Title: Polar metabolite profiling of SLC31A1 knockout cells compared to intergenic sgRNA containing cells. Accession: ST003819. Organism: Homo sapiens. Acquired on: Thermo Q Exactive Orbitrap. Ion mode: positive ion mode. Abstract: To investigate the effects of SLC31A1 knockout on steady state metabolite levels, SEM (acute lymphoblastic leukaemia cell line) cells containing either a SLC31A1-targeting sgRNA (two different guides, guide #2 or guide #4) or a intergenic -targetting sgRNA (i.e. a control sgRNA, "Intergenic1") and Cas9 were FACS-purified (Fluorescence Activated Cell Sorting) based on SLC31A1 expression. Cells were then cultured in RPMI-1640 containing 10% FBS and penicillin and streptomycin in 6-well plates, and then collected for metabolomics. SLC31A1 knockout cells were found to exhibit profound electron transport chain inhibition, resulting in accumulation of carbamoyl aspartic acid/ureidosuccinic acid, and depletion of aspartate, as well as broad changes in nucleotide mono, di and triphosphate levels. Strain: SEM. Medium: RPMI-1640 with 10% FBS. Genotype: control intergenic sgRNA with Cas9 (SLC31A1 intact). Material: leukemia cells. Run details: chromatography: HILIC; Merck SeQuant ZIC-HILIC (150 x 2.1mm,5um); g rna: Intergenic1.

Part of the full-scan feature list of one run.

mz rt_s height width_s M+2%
172.133 147 2.9e6 7 -
181.026 149 3.6e6 7 -
222.052 150 1.2e6 10 -
172.133 151 3.9e6 13 -
85.076 154 1.1e6 3 -
127.039 155 3.5e6 12 -
171.113 156 8.7e6 14 -
151.096 158 3.8e6 7 -
171.113 164 8.8e6 6 -
166.097 166 2.1e6 6 -
149.060 170 5.6e6 9 -
202.180 170 1.3e6 19 -
166.097 171 2.7e6 12 -
431.036 172 1.7e6 23 8
124.087 173 3.9e6 5 -
227.066 176 2.2e6 14 -
84.044 178 5.5e6 8 -
137.071 178 1.6e6 15 -
155.081 179 1.2e7 10 1
197.044 179 2.9e6 13 -
349.110 179 1.7e6 16 4
171.113 180 1.0e7 16 -
123.055 180 7.8e6 10 -
129.075 180 1.3e6 9 -
234.077 183 2.1e6 66 -
171.113 186 9.7e6 13 -
124.087 186 3.6e6 10 -
144.982 186 1.4e6 20 -
212.095 187 2.0e7 155 -
417.020 187 4.5e6 16 8
136.087 187 1.5e6 14 -
118.086 189 3.5e6 159 -
141.066 189 1.2e6 19 -
104.071 192 3.1e6 81 -
156.065 193 2.6e6 12 -
88.076 193 1.2e6 123 -
113.071 196 4.8e6 10 -
187.071 199 1.6e6 16 6
498.879 205 2.0e6 22 -
171.113 206 8.6e6 53 -
311.073 206 5.6e6 14 2
217.070 206 1.2e6 24 -
127.039 207 1.6e7 15 1
289.091 207 1.0e7 15 2
170.081 207 3.4e6 7 -
101.071 208 6.2e6 15 -
482.905 208 3.2e6 29 18
185.092 211 1.8e7 21 -
167.081 211 1.9e6 20 -
910.848 212 1.1e6 21 40
127.087 214 6.4e6 13 -
477.949 215 1.6e7 47 16
127.050 215 1.7e6 10 -
85.076 215 1.6e6 5 -
113.071 218 2.0e7 13 -
170.081 218 7.0e6 15 -
118.086 218 3.7e6 7 -
187.060 218 3.1e6 18 -
169.049 218 1.5e6 20 -
152.071 218 1.5e6 13 -
95.060 218 1.5e6 14 -
232.154 219 7.3e6 17 -
466.907 219 6.0e6 32 -
118.086 222 3.5e6 7 -
879.878 223 1.5e6 24 27
468.903 223 1.2e6 31 -
99.055 224 8.7e6 12 -
124.087 224 5.7e6 5 -
451.936 224 2.8e6 31 -
532.014 224 1.3e6 30 -
81.045 224 1.2e6 13 -
873.920 227 6.7e6 26 33
878.875 227 3.7e6 25 -
599.056 227 1.2e6 33 -
450.932 228 1.7e7 30 -
143.081 228 1.0e7 14 -
125.071 228 2.5e6 11 -
452.927 228 2.3e6 30 -
118.086 229 3.8e6 9 -
171.076 229 2.3e6 23 -
445.945 229 1.8e6 45 11
168.065 229 1.6e6 15 -
140.082 231 2.3e6 5 -
73.076 231 2.3e6 5 -
137.082 231 2.1e6 6 -
112.087 231 1.8e6 5 -
98.071 231 1.3e6 5 -
97.076 231 1.2e6 5 -
136.087 231 1.2e6 5 -
186.076 234 2.6e6 18 -
449.968 234 1.2e6 44 -
162.076 235 1.6e6 13 -
104.070 236 2.1e6 11 -
118.086 237 3.6e6 9 -
445.977 238 2.4e8 46 13
410.940 238 6.4e6 45 -
445.951 242 2.4e6 37 -
180.087 245 1.9e6 29 -
257.076 246 9.8e6 33 -
157.097 247 4.8e6 17 -
841.947 251 1.5e6 30 -
118.086 254 3.1e6 13 -
124.087 258 2.5e6 10 -
112.087 258 1.4e6 8 -
144.085 261 3.1e6 13 -
162.076 261 2.6e6 15 7
83.060 261 2.5e6 36 -
73.076 261 2.5e6 8 -
112.039 261 2.3e6 7 -
101.071 261 1.6e6 7 -
143.081 262 4.5e7 14 -
125.071 262 3.3e6 16 -
172.060 264 4.6e6 14 -
118.086 265 2.5e6 17 -
243.050 269 2.1e6 31 -
101.071 270 1.3e6 5 -
89.997 273 1.2e6 21 -
117.085 277 1.1e7 13 -
129.066 277 8.4e6 12 1
114.066 277 6.0e6 13 -
111.055 277 1.5e6 10 -
73.076 280 2.2e6 6 -
101.071 280 1.4e6 7 -
112.087 280 1.4e6 9 -
97.076 280 1.2e6 6 -
413.994 284 3.5e6 20 -
118.087 285 1.6e6 5 -
117.085 289 2.0e6 5 -
88.076 291 2.6e6 11 -
187.108 292 1.3e6 20 -
220.118 296 8.1e6 44 -
126.101 298 2.2e6 8 -
413.983 298 1.9e6 54 -
166.086 300 1.2e7 9 -
120.081 300 1.0e7 17 -
172.106 300 2.6e6 17 4
128.101 302 2.1e6 10 -
130.159 302 1.9e6 8 -
129.105 303 2.9e7 17 -
176.113 304 3.2e7 17 -
175.110 304 2.5e6 17 -
126.101 304 2.2e6 13 -
130.159 305 2.1e6 7 -
83.060 310 1.8e6 13 -
111.080 312 1.6e6 43 -
159.121 312 1.6e6 15 -
140.107 313 3.8e6 22 -
414.005 314 2.2e8 64 8
809.976 314 3.3e7 64 24
89.997 314 1.6e6 43 -
173.092 318 7.9e6 5 -
378.968 319 4.7e6 63 -
414.034 319 1.3e6 64 -
417.003 320 2.9e6 64 -
353.116 323 2.6e6 6 5
215.066 323 1.6e6 8 -
141.066 325 3.2e6 8 -
124.087 325 2.0e6 8 -
173.092 326 5.5e7 6 1
158.117 326 2.3e7 22 -
202.071 326 8.2e6 10 1
171.113 326 6.2e6 8 -
129.066 326 5.7e6 5 -
118.086 326 4.1e6 6 -
142.050 326 2.0e6 10 -
345.086 326 1.5e6 9 -
155.081 327 3.7e6 10 -
148.060 327 1.6e6 39 -
83.060 328 2.4e6 18 -
111.055 329 1.2e7 12 -
133.105 329 1.8e6 5 -
249.087 329 1.4e6 10 -
139.119 330 3.1e7 6 -
83.060 331 2.4e6 35 -
138.116 331 1.3e6 6 -
158.117 333 2.9e7 16 -
140.107 333 2.9e6 12 -
86.096 334 1.5e7 6 -
104.070 334 2.9e6 33 -
138.116 335 1.8e6 10 -
132.102 336 4.8e7 14 -
139.119 336 4.4e7 7 -
86.096 336 1.7e7 5 -
92.110 336 1.3e7 9 -
159.076 336 5.4e6 15 -
301.048 337 1.2e6 30 -
197.044 338 1.1e7 18 1
346.149 338 7.7e6 13 2
353.166 338 6.1e6 14 2
232.081 342 3.5e6 22 2
215.055 344 5.8e7 21 1
192.087 344 2.2e7 15 1
173.092 344 7.3e6 9 -
155.034 345 1.5e6 24 7
204.123 348 9.7e6 15 -
243.050 349 1.7e6 74 -
186.076 350 1.6e6 15 -
217.118 352 3.6e6 14 -
139.119 354 2.6e7 6 -
86.096 356 1.8e7 6 -
133.105 356 2.7e6 6 -
162.076 356 1.3e6 15 -
187.071 356 1.3e6 32 -
203.055 359 1.6e6 29 -
132.102 360 4.9e7 15 -
92.110 360 1.8e7 10 -
418.960 360 3.7e6 61 -
120.065 360 3.1e6 9 -
139.119 361 4.3e7 10 -
86.096 361 2.2e7 13 -
92.110 363 1.7e7 15 -
138.116 363 1.3e6 16 -
118.086 364 9.1e7 13 -
119.090 364 5.6e6 13 -
814.932 369 2.6e6 71 23
150.058 371 2.2e6 5 -
102.055 373 1.0e7 8 -
239.139 376 3.3e6 116 -
156.072 379 4.0e7 7 -
188.070 379 7.6e6 17 -
133.032 379 6.6e6 8 5
109.063 379 3.2e6 7 -
166.107 379 1.2e6 12 -
199.107 380 4.0e6 17 -
205.097 380 3.7e6 17 -
216.134 380 2.3e6 17 -
138.049 381 1.8e7 17 -
150.058 381 1.3e7 17 5
159.076 381 8.1e6 13 -
104.053 381 1.6e6 13 5
109.063 382 3.9e6 17 -
158.068 382 2.0e6 15 -
155.069 383 2.0e6 17 -
203.103 384 9.7e6 14 -
125.071 384 1.4e6 29 -
72.044 387 1.2e6 16 -
102.055 388 3.2e7 7 -
120.065 389 2.0e7 38 1
138.076 389 1.4e6 35 -
90.055 390 8.6e6 29 -
143.081 391 2.0e6 31 -
102.055 394 3.2e7 22 -
232.081 395 1.5e6 19 -
123.055 397 2.8e6 7 -
141.066 398 4.3e7 12 -
159.076 398 3.4e7 12 1
185.092 398 5.4e6 31 -
119.081 402 1.2e6 22 -
219.097 405 3.0e6 9 -
201.087 410 6.3e6 13 -
367.005 410 4.4e6 8 8
130.050 410 2.7e6 9 -
388.986 410 1.8e6 8 10
189.087 410 1.7e6 8 -
168.011 410 1.4e6 8 -
171.076 411 3.3e6 7 -
127.050 411 2.5e6 8 -
204.087 411 1.2e6 15 -
172.060 411 1.2e6 13 -
154.050 412 1.5e6 9 -
143.045 412 1.4e6 8 -
125.035 412 1.3e6 8 -
171.113 413 9.6e6 116 -
203.103 413 6.4e6 15 10
190.107 413 2.4e6 32 -
257.063 413 1.7e6 12 -
139.050 415 3.8e7 8 1
121.040 415 2.6e6 8 -
157.061 416 2.1e7 9 1
161.092 416 1.3e6 22 -
203.139 417 1.4e6 13 -
184.072 417 1.4e6 9 -
104.070 419 5.2e6 54 -
191.103 420 1.3e6 16 -
77.091 425 8.9e6 5 -
170.092 426 1.3e7 12 1
124.087 426 2.7e6 16 -
124.100 428 2.7e7 12 -
118.086 428 2.5e7 13 -
72.081 428 4.4e6 10 -
77.091 430 1.2e7 9 -
222.097 433 2.2e6 20 -
217.082 433 1.2e6 12 -
120.065 434 1.7e7 13 1
117.074 434 2.0e6 3 -
215.102 435 1.3e6 13 -
122.084 437 2.2e7 5 -
173.056 437 4.6e6 12 -
294.054 440 1.8e6 228 -
116.036 440 1.3e6 6 -
122.084 441 8.3e7 6 -
116.066 441 2.3e6 12 -
116.074 442 2.8e6 12 79
116.037 442 1.8e6 8 -
116.064 442 1.3e6 12 -
116.071 445 4.6e8 13 -
117.074 445 2.7e7 13 -
70.065 445 1.3e7 8 -
121.081 445 3.3e6 14 -
75.075 446 6.5e6 8 -
184.060 446 3.8e6 15 -
157.097 446 1.7e6 15 -
116.038 447 1.5e6 7 -
88.076 448 2.9e6 29 -
144.982 452 2.1e6 184 -
83.060 452 2.1e6 10 -
247.092 453 2.8e6 13 -
165.055 453 1.8e6 5 -
113.034 453 1.4e6 6 -
169.061 456 3.4e6 13 -
187.071 457 1.4e7 12 1
256.092 457 1.8e6 14 5
122.081 459 1.6e7 13 3
182.081 459 1.5e7 13 -
145.100 459 1.2e7 12 -
174.085 459 9.4e6 13 -
136.076 459 6.5e6 13 -
165.055 459 4.7e6 12 -
127.076 459 2.6e6 12 -
188.101 459 1.9e6 13 -
191.105 459 1.7e6 8 -
147.044 459 1.2e6 13 -
119.049 459 1.2e6 13 -
192.108 460 3.1e7 13 -
104.071 460 5.9e6 16 -
130.068 460 4.4e6 12 -
219.097 460 3.1e6 14 -
156.074 460 2.4e6 12 -
123.044 460 1.9e6 13 -
206.102 461 4.5e6 12 -
170.092 461 3.3e6 14 4
230.186 461 1.1e6 17 -
128.071 462 2.0e6 12 -
171.076 464 2.6e7 8 -
189.087 465 7.2e7 12 1
217.082 465 1.5e7 14 1
153.066 465 7.4e6 12 -
214.071 467 2.0e6 17 -
233.113 471 1.5e6 23 -
162.112 472 2.1e7 12 1
102.055 472 1.9e6 23 -
221.113 474 1.4e6 15 -
146.118 475 6.1e6 10 -
201.087 477 8.0e6 10 -
274.103 477 1.3e6 13 -
89.034 477 1.3e6 10 -
183.076 478 2.4e6 10 -
220.081 478 2.2e6 38 -
175.108 479 3.2e6 5 -
104.071 482 5.9e6 10 -
229.082 483 1.2e6 12 -
175.108 484 4.8e6 5 -
124.087 484 1.4e6 28 -
385.128 485 1.3e6 13 -
249.108 486 3.8e6 12 -
168.077 488 1.2e6 12 -
173.092 491 1.5e6 13 -
166.053 493 8.6e6 10 15
172.067 495 3.7e6 12 -
225.048 495 2.5e6 9 -
158.092 495 1.5e6 13 -
149.027 495 1.2e6 12 -
167.045 496 1.1e7 10 -
159.040 496 1.3e6 12 -
203.066 497 4.2e7 10 -
185.056 497 2.2e7 10 1
137.035 497 8.5e6 10 -
155.045 497 2.6e6 10 -
121.040 497 1.2e6 9 -
139.050 497 1.2e6 15 -
247.092 498 1.6e6 13 -
104.071 499 7.4e6 35 -
187.071 499 5.1e6 9 -
259.045 499 1.4e6 9 -
162.076 499 1.4e6 29 -
214.071 500 2.9e7 12 -
204.087 500 2.0e6 10 -
143.045 500 1.8e6 5 -
196.060 500 1.2e6 12 -
247.057 503 7.6e6 8 2
269.039 503 2.0e6 10 -
236.076 504 9.4e6 10 -
205.068 504 1.8e6 14 -
232.081 504 1.5e6 22 -
298.093 505 1.3e6 9 -
217.082 506 2.3e7 10 -
143.045 506 5.3e6 10 -
199.071 506 1.9e6 12 -
258.110 507 1.6e6 12 -
125.035 507 1.3e6 10 -
244.081 508 1.1e8 10 1
323.012 508 3.1e6 14 -
226.071 509 2.2e6 10 -
234.077 511 3.2e6 30 -
293.097 512 2.4e6 15 -
276.195 512 1.4e6 140 -
250.092 512 1.4e6 27 -
247.140 512 1.2e6 10 -
212.095 513 1.1e8 76 1
202.035 513 5.3e6 9 -
